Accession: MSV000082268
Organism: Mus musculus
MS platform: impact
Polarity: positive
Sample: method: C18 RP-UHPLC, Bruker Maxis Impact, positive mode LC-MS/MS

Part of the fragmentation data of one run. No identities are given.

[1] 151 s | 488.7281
STRONG, above 25% of base peak | 120.0793, 255.1440
WEAK, below 25% | 121.0829, 129.0645, 140.0815, 175.1178, 177.1007, 191.1163, 205.0966, 229.1523, 244.0914, 256.1465, 272.1707, 276.1345, 288.0822, 343.2086, 344.2112, 359.1207, 458.2354

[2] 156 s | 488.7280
STRONG, above 25% of base peak | 120.0793, 255.1441
WEAK, below 25% | 86.0963, 121.0820, 129.0637, 173.0533, 175.1169, 177.1008, 191.1144, 197.1271, 201.1215, 205.0973, 229.1183, 230.1142, 243.1319, 256.1460, 272.1719, 276.1328, 288.0806, 343.2082, 359.1186, 458.2358

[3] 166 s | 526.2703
STRONG, above 25% of base peak | 173.1270, 244.1644, 328.1133
WEAK, below 25% | 101.0704, 128.1055, 129.1011, 130.0848, 136.0740, 147.1112, 174.1296, 201.1221, 217.0810, 226.1539, 237.1230, 245.0760, 245.1677, 265.1175, 329.1158, 343.2336, 346.1239, 491.1764, 509.1880

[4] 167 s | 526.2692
STRONG, above 25% of base peak | 173.1271, 244.1641, 245.0755, 328.1128, 346.1240
WEAK, below 25% | 101.0700, 128.1053, 129.1014, 136.0745, 147.1112, 174.1300, 201.1218, 217.0802, 226.1532, 237.1221, 245.1669, 265.1162, 329.1166, 343.2333, 347.1270, 491.1761, 509.1875

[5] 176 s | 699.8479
STRONG, above 25% of base peak | 129.1006, 229.1531, 699.8481
WEAK, below 25% | 110.0698, 189.0856, 230.1562, 253.0916, 300.1183, 357.2504, 612.2728

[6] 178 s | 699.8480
STRONG, above 25% of base peak | 129.1014, 229.1531, 699.8461
WEAK, below 25% | 110.0695, 161.0914, 189.0847, 230.1576, 300.1211, 318.1298, 357.2467, 640.2673

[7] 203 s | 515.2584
STRONG, above 25% of base peak | 104.0521, 120.0795, 206.0986, 248.1598, 251.1204, 446.2617
WEAK, below 25% | 129.1013, 147.1114, 158.0942, 171.1113, 181.0954, 191.1169, 199.1066, 207.1084, 219.1111, 230.1488, 252.1233, 279.1160, 282.1439, 288.1330, 349.2077, 447.2641

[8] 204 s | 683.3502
STRONG, above 25% of base peak | 136.0743, 166.0842, 187.1064, 197.1276, 215.1032
WEAK, below 25% | 120.0808, 169.0968, 169.1333, 173.1265, 201.1216, 204.1334, 207.1105, 235.1058, 251.1019, 258.1445, 259.0887, 279.0996, 317.2175, 378.1665, 427.2903, 446.2621, 561.2876

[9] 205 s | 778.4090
STRONG, above 25% of base peak | 155.0805, 172.1071, 173.1275, 200.1022, 283.1393, 284.1246, 301.1509, 337.1862, 355.1966, 382.2079, 399.2596, 555.3630, 769.4042, 769.9054, 770.4093, 771.4327, 778.4116
WEAK, below 25% | 182.0903, 272.1243, 365.1830, 383.1945, 670.3932

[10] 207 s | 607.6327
STRONG, above 25% of base peak | 110.0707, 120.0796, 235.1175, 237.1223, 265.1172
WEAK, below 25% | 101.0700, 129.1004, 130.0843, 136.0745, 147.1124, 166.0603, 192.1002, 207.1230, 238.1247, 246.1800, 257.1366, 382.1859, 400.1610, 437.8862, 470.2343, 470.5719, 589.3297

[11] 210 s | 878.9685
STRONG, above 25% of base peak | 183.1480, 249.1587, 740.8936, 741.3945, 741.8967, 878.9678
WEAK, below 25% | 136.0745, 147.1113, 211.1431, 260.1961, 277.1537, 282.1807, 326.1703, 374.2076, 375.2216, 396.2234, 585.3627, 586.3658, 672.3921, 732.3834, 732.8820, 742.3973

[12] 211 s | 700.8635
STRONG, above 25% of base peak | 229.1537
WEAK, below 25% | 70.0652, 131.0799, 136.0737, 159.0763, 169.0944, 183.1480, 211.1428, 230.1563, 243.1066, 249.1580, 277.1542, 282.1804, 316.1852, 374.2083, 396.2231, 448.7131

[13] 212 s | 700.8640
STRONG, above 25% of base peak | 229.1540
WEAK, below 25% | 86.0966, 136.0753, 157.0957, 169.0954, 169.1335, 180.1003, 183.1482, 197.1256, 211.1456, 230.1558, 249.1577, 271.1413, 277.1540, 282.1801, 288.1177, 303.1700, 316.1849, 374.2060, 396.2247

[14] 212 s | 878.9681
STRONG, above 25% of base peak | 136.0747, 183.1474, 211.1433, 249.1588, 260.1956, 303.1676, 585.3619, 740.8936, 741.3917, 741.8912, 878.9675
WEAK, below 25% | 147.1115, 180.1001, 277.1541, 282.1780, 326.1674, 374.2043, 375.2198, 586.3607, 672.3820, 732.3845, 742.3917

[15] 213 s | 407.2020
STRONG, above 25% of base peak | 120.0794
WEAK, below 25% | 103.0530, 104.0526, 121.0826, 127.0857, 129.1005, 130.0846, 143.0802, 147.1116, 155.0794, 159.0892, 177.1015, 191.0824, 207.1120, 294.1802, 302.1493, 351.2026

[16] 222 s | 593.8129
STRONG, above 25% of base peak | 335.2348, 460.2492, 478.2601, 479.2628
WEAK, below 25% | 126.0200, 208.0611, 227.1400, 253.1569, 317.2235, 336.2391, 337.2466, 352.1551, 353.2459, 354.2480, 378.1722, 461.2523, 462.2600, 480.2673, 496.2706

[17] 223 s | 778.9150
STRONG, above 25% of base peak | 201.1208, 203.0634, 288.1531, 298.1373, 316.1487, 385.1696, 403.1801, 477.7696, 498.2536
WEAK, below 25% | 86.0954, 173.1256, 175.0691, 175.1165, 270.1426, 367.1576, 386.1716, 478.2703, 487.2950, 521.2855, 585.2866, 603.2954, 728.4381

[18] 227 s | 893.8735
STRONG, above 25% of base peak | 462.2633, 463.2665, 480.2740, 498.2842
WEAK, below 25% | 337.2492, 338.2526, 464.2649, 481.2772, 499.2869

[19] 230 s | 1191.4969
STRONG, above 25% of base peak | 462.2627, 463.2658, 480.2737, 498.2836
WEAK, below 25% | 337.2490, 464.2644, 481.2760, 482.2746, 499.2871, 500.2847, 516.2929, 1013.5731, 1014.5742, 1031.5830, 1032.5872, 1111.5365, 1112.5480

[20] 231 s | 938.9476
STRONG, above 25% of base peak | 86.0953, 173.1253, 186.1205, 201.1211, 214.1151, 233.1447, 284.1195, 397.2038, 462.2627, 610.3135, 625.3127, 709.3826
WEAK, below 25% | 346.1206, 369.2092, 463.2655, 480.2760, 496.2709, 497.2304, 520.1840, 813.8682, 838.4197, 870.9180

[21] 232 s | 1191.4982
STRONG, above 25% of base peak | 462.2627, 463.2662, 480.2737, 498.2837
WEAK, below 25% | 337.2497, 464.2645, 481.2767, 482.2743, 499.2871, 500.2828, 516.2932, 1013.5742, 1014.5750, 1031.5845, 1032.5873, 1111.5415

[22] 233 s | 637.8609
STRONG, above 25% of base peak | 199.1770, 227.1719, 326.2400
WEAK, below 25% | 86.0953, 136.0730, 171.1462, 175.1154, 199.1416, 200.1794, 213.1558, 228.1745, 256.1402, 284.1359, 327.2436, 344.1789, 385.1846, 387.1939, 404.2200, 425.3079, 536.2296, 537.2338, 590.2980

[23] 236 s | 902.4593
STRONG, above 25% of base peak | 357.2086
WEAK, below 25% | 143.1156, 155.0786, 171.1094, 198.1215, 203.1355, 226.1149, 258.1060, 286.1363, 329.1770, 358.2117, 371.1886, 442.2280, 442.2600, 470.2560, 541.2942, 667.8156, 836.9111, 837.4138, 902.4576

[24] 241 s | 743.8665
STRONG, above 25% of base peak | 229.1508
WEAK, below 25% | 70.0644, 120.0786, 173.1249, 197.1223, 201.1206, 230.1530, 235.1039, 266.1858, 294.1764, 480.2727, 522.3223

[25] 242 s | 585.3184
STRONG, above 25% of base peak | 86.0957, 132.0989, 219.1295, 228.1305, 229.1120, 284.1202, 343.1589, 369.2073, 397.2006, 582.3174, 582.8214, 583.3227
WEAK, below 25% | 155.0775, 173.1259, 183.1098, 200.1354, 201.1223, 211.1030, 229.1519, 285.1240, 398.2091, 496.2740

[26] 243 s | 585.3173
STRONG, above 25% of base peak | 343.1602
WEAK, below 25% | 86.0952, 228.1293, 229.1501, 284.1207, 344.1635, 464.2141, 466.2280, 582.3159

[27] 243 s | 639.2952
STRONG, above 25% of base peak | 345.1393
WEAK, below 25% | 86.0951, 120.0780, 166.0821, 180.0965, 207.1087, 235.1043, 346.1423, 364.1442, 470.2247, 514.2068, 515.2191, 516.2227, 639.3009

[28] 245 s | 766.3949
STRONG, above 25% of base peak | 180.0986, 189.0834, 217.0779, 229.1139, 303.1651, 316.1460, 445.1872, 466.2135
WEAK, below 25% | 120.0774, 181.1023, 201.1203, 243.1282, 304.1691, 317.1522, 342.1945, 359.1671, 418.2248, 467.2124, 517.2926, 558.2681, 616.3604, 747.3972

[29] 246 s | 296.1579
STRONG, above 25% of base peak | 110.0579, 124.0723, 125.0799, 136.0717, 164.0674, 211.1188, 225.1330, 283.1385, 285.1544
WEAK, below 25% | 83.0833, 96.0760, 126.0874, 180.0985, 210.1113, 212.1263, 224.1271, 226.1425, 269.1242, 270.1317, 271.1385, 284.1451, 286.1581

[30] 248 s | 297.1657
STRONG, above 25% of base peak | 110.0578, 124.0729, 125.0795, 136.0719, 164.0679, 211.1194, 225.1332, 269.1219, 270.1324, 283.1388, 285.1543
WEAK, below 25% | 83.0844, 96.0790, 126.0859, 180.0996, 212.1235, 226.1396, 239.1521, 265.1244, 271.1391, 284.1424, 286.1563

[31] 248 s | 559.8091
STRONG, above 25% of base peak | 130.0479, 136.0721, 147.0730, 159.0881, 199.1768, 227.1714, 248.1194, 256.1384, 284.1347, 326.2383, 531.2487
WEAK, below 25% | 86.0947, 125.0684, 200.1798, 213.1561, 230.1093, 231.0923, 261.1190, 263.1361, 385.1797, 425.3048, 513.2382

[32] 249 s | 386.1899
STRONG, above 25% of base peak | 130.0622, 180.0987, 339.1133
WEAK, below 25% | 86.0943, 124.0716, 131.0819, 147.1119, 159.1143, 163.0837, 181.1001, 203.0798, 229.0571, 247.0676, 249.0821, 257.0860, 265.0747, 303.0870, 305.1500, 321.1043, 340.1128, 348.6599, 384.6855

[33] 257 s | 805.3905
STRONG, above 25% of base peak | 120.0779, 187.1044, 215.0990, 233.1595, 362.1664, 717.3120
WEAK, below 25% | 121.0810, 175.1163, 188.1082, 216.1020, 261.1548, 262.1481, 288.1304, 317.1436, 363.1681, 401.2092, 425.2094, 475.2520, 554.2501, 698.3425, 698.8424, 718.3159

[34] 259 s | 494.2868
STRONG, above 25% of base peak | 126.0194, 209.1285, 333.2166, 351.2277, 476.2404
WEAK, below 25% | 155.0825, 173.0930, 183.1116, 185.1286, 197.1288, 199.1434, 208.0597, 210.1318, 223.1430, 227.1379, 275.1747, 293.1866, 315.2059, 334.2215, 352.2312, 458.2299, 477.2457

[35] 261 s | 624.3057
STRONG, above 25% of base peak | 622.0228
WEAK, below 25% | 477.9838, 540.0002

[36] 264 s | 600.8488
STRONG, above 25% of base peak | 86.0950, 143.1155, 147.1093, 187.0677, 244.0890, 270.1767, 278.1497, 311.1685, 329.1778, 355.2298, 357.1739, 391.2347, 547.3212
WEAK, below 25% | 141.0628, 157.1297, 159.0732, 171.1103, 185.1243, 242.1451, 284.1917, 383.2598, 454.2970

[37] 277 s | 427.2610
STRONG, above 25% of base peak | 427.2623
WEAK, below 25% | 107.0456, 147.1126, 155.0772, 157.0967, 180.0995, 199.1424, 353.2366, 371.2509, 399.1186, 411.2803, 425.2367

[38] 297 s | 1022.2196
STRONG, above 25% of base peak | 355.2586, 373.2691, 374.2728, 391.2799
WEAK, below 25% | 337.2480, 356.2625, 392.2829, 817.5752

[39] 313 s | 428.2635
STRONG, above 25% of base peak | 355.2581
WEAK, below 25% | 119.0822, 133.0983, 145.0965, 147.1147, 159.1124, 161.1273, 199.1431, 213.1605, 227.1361, 227.1742, 245.1497, 247.1656, 254.1998, 259.1618, 273.1820, 356.2629, 357.2631, 373.2702, 411.2168

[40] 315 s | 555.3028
STRONG, above 25% of base peak | 455.3070, 555.3035
WEAK, below 25% | 121.1001, 333.1993, 456.3101, 473.3113, 553.3203

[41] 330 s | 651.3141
STRONG, above 25% of base peak | 363.1429, 381.1537
WEAK, below 25% | 345.1332, 345.1983, 364.1462, 382.1576, 651.3134

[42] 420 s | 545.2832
STRONG, above 25% of base peak | 341.3008, 461.2594, 477.2228
WEAK, below 25% | 120.9646, 194.9963, 207.9935, 228.9759, 308.9383, 326.9504, 342.3050, 354.2965, 381.2914, 433.2209, 443.2458, 444.2498, 459.2139, 462.2606, 478.2268, 495.2352, 496.2406, 534.2458, 543.3243

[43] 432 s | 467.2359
STRONG, above 25% of base peak | 294.3115, 467.2339
WEAK, below 25% | 98.9843, 149.0951, 155.0070, 295.3148, 303.1776, 304.1846, 312.3242, 313.3277, 321.1898, 359.2068, 392.2868

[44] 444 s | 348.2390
STRONG, above 25% of base peak | 130.9987, 149.0097, 311.1857, 329.1958
WEAK, below 25% | 83.0846, 112.0266, 135.1142, 167.0196, 223.0456, 230.1300, 237.2174, 293.1744, 312.1871, 330.1993

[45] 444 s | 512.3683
STRONG, above 25% of base peak | 230.1318, 311.1856, 329.1959, 341.3010, 348.2384, 348.7404
WEAK, below 25% | 112.0265, 130.9993, 149.0088, 167.0196, 193.1142, 223.0460, 237.2169, 293.1755, 311.2518, 312.1890, 330.2004, 342.3046, 349.2416, 367.2135, 385.2215

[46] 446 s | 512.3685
STRONG, above 25% of base peak | 230.1310, 311.1854, 329.1967, 348.2383, 348.7395
WEAK, below 25% | 95.0837, 112.0256, 130.9994, 135.1165, 149.0106, 167.0198, 193.1133, 223.0443, 293.1758, 311.2557, 312.1913, 330.1968, 341.3012, 349.2403, 350.2328, 367.2133, 385.2222

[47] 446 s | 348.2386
STRONG, above 25% of base peak | 311.1855, 329.1958
WEAK, below 25% | 83.0851, 95.0837, 112.0260, 130.9982, 149.0102, 167.0205, 223.0460, 230.1313, 237.2184, 293.1747, 312.1882, 330.2009

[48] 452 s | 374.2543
STRONG, above 25% of base peak | 130.9992, 149.0088, 337.2010
WEAK, below 25% | 81.0690, 95.0837, 107.0834, 109.0989, 112.0266, 121.0314, 121.0987, 123.1140, 161.1312, 167.0191, 197.1165, 206.1217, 223.0448, 245.2242, 263.2334, 319.1910, 320.1958, 338.2050, 355.2126

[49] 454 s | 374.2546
STRONG, above 25% of base peak | 130.9982, 149.0089, 319.1905, 337.2011
WEAK, below 25% | 81.0688, 95.0840, 109.1002, 112.0256, 112.9893, 121.0293, 121.0992, 133.0982, 167.0202, 197.1167, 206.1234, 223.0438, 263.2322, 320.1933, 338.2045, 355.2117

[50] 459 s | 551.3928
STRONG, above 25% of base peak | 197.1171, 206.1218, 337.2016, 374.2547, 374.7566
WEAK, below 25% | 95.0838, 130.9992, 149.0093, 167.0208, 243.1401, 263.2336, 319.1920, 337.2711, 338.2057, 355.2120, 375.2580, 393.2277

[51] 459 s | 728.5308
STRONG, above 25% of base peak | 374.2551, 374.7566, 377.2634
WEAK, below 25% | 197.1171, 206.1218, 243.1404, 337.2016, 375.2578, 378.2665

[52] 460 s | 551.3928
STRONG, above 25% of base peak | 197.1169, 206.1215, 337.2014, 374.2544, 374.7566
WEAK, below 25% | 81.0700, 95.0847, 123.1157, 130.9997, 149.0094, 167.0195, 243.1400, 263.2345, 319.1900, 337.2700, 338.2055, 355.2110, 369.3341, 375.2597, 393.2282

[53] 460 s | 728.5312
STRONG, above 25% of base peak | 374.2546, 377.2630
WEAK, below 25% | 197.1165, 337.2018, 374.7564, 375.2574, 378.2672

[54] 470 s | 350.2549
STRONG, above 25% of base peak | 112.0257, 130.9980, 149.0076, 223.0451, 313.2027, 331.2127
WEAK, below 25% | 93.0190, 109.1010, 121.0306, 167.0206, 231.1405, 241.0559, 295.1902, 314.2057, 332.2152

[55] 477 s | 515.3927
STRONG, above 25% of base peak | 223.0455, 231.1405, 331.2137, 350.2547, 350.7560, 387.2382
WEAK, below 25% | 112.0263, 121.0312, 130.9996, 149.0097, 167.0200, 240.1450, 295.1917, 313.2020, 313.2704, 314.2043, 332.2151, 349.2241, 351.2597, 388.2411, 405.2493

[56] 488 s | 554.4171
STRONG, above 25% of base peak | 244.1475, 339.2174, 376.2695, 376.7726
WEAK, below 25% | 112.0260, 130.9987, 149.0088, 167.0189, 207.1307, 223.0450, 321.2068, 339.2875, 340.2222, 357.2267, 377.2747, 395.2426, 413.2531

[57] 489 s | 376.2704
STRONG, above 25% of base peak | 149.0090, 321.2076, 339.2181, 340.2222, 357.2309
WEAK, below 25% | 93.0703, 95.0830, 107.0845, 112.0273, 112.9885, 130.9996, 135.1152, 150.0160, 167.0190, 223.0453, 335.1623

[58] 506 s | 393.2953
STRONG, above 25% of base peak | 174.9874, 189.0043, 393.2950
WEAK, below 25% | 116.9725, 130.9990, 142.9991, 148.9579, 157.0113, 158.9889, 159.0301, 170.9912, 173.0118, 176.9989, 184.9896, 191.0173, 198.9987, 329.1752, 331.1772, 346.1938, 347.1877, 363.2168, 367.2001

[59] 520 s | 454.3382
STRONG, above 25% of base peak | 454.3386
WEAK, below 25% | 165.0896, 172.0465, 213.0839, 305.2814

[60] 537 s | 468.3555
STRONG, above 25% of base peak | 468.3540
WEAK, below 25% | 186.0624, 187.0683, 204.0732, 305.2798, 306.2822
